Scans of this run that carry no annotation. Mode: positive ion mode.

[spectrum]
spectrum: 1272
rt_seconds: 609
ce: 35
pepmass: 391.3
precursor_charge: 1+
150.0|17.0
167.0|33.3
179.0|31.5
228.0|48.3
261.4|29.3
279.0|95.5
280.1|100.0
339.8|38.6

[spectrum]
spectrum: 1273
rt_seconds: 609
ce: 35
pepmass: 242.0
134.0|5.8
200.3|13.0
201.0|100.0
205.4|15.5
212.1|9.7
223.9|4.4

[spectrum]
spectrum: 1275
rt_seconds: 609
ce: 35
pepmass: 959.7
941.8|55.7
950.3|100.0

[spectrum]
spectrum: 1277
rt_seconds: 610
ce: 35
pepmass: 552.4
543.4|100.0

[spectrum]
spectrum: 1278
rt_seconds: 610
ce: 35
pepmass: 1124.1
334.0|100.0
666.0|25.4

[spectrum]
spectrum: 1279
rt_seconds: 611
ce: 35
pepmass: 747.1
737.4|100.0

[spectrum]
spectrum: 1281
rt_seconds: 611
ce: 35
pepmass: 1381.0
1055.2|32.8
1058.7|100.0

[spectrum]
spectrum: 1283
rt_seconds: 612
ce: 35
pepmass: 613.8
556.9|100.0

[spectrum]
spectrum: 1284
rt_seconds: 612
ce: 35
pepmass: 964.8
661.4|100.0

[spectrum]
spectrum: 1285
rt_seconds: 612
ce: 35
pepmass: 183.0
141.8|100.0

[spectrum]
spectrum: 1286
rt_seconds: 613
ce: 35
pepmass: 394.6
330.8|93.2
348.9|100.0
353.2|22.0
368.3|56.7
371.5|56.1
377.2|43.6

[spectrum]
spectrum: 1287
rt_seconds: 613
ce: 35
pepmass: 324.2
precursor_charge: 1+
213.2|2.2
268.0|23.5
269.1|100.0

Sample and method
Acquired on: LTQ-FT (Thermo Fisher Scientific)
Run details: blank injection
Title: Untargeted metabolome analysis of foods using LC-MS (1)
